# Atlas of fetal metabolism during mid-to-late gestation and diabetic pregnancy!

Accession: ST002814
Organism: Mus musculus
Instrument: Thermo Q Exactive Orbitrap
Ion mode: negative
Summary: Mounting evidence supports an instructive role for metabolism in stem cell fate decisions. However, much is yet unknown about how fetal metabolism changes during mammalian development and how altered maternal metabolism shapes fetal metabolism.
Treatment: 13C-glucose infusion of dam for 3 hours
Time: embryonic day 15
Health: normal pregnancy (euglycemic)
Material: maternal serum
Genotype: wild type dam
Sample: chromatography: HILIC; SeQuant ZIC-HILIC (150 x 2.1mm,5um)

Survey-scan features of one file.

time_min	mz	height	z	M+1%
9.36	307.1498	2.1e5	1	23
9.36	390.8987	1.5e5	-	-
9.36	512.8198	9.8e4	-	-
9.36	344.9968	8.3e4	-	-
9.36	510.8593	6.7e4	-	-
9.36	414.8439	5.3e4	-	-
9.36	349.0200	5.3e4	-	-
9.36	506.0674	5.3e4	-	-
9.36	341.9976	5.0e4	-	-
9.36	313.1701	4.4e4	-	-
9.36	335.1558	4.4e4	-	-
9.36	137.9801	3.4e4	-	-
9.36	276.9695	3.4e4	-	-
9.36	402.9666	3.2e4	-	-
9.36	272.9461	3.0e4	-	-
9.36	158.9238	2.6e4	-	-
9.36	294.9264	2.5e4	-	-
9.36	378.8849	1.8e4	-	-
9.36	632.1698	1.5e4	-	-
9.36	187.1071	1.5e4	-	-
9.41	307.0771	4.7e5	1	11
9.41	314.9041	2.7e5	-	-
9.41	304.9902	2.4e5	-	-
9.41	334.8782	1.8e5	-	-
9.41	405.0534	1.4e5	-	-
9.41	346.9916	9.3e4	-	-
9.41	423.0204	7.5e4	-	-
9.41	412.8677	5.9e4	-	-
9.41	182.9953	5.7e4	-	-
9.41	352.8885	4.8e4	-	-
9.41	534.8020	4.7e4	-	-
9.41	293.1344	4.2e4	-	-
9.41	128.9837	4.1e4	-	-
9.41	432.8545	4.1e4	-	-
9.41	434.8623	3.9e4	-	-
9.41	454.8365	3.8e4	-	-
9.41	207.0468	3.8e4	-	-
9.41	405.1260	3.8e4	-	-
9.41	406.0327	3.6e4	-	-
9.41	216.9146	3.6e4	-	-
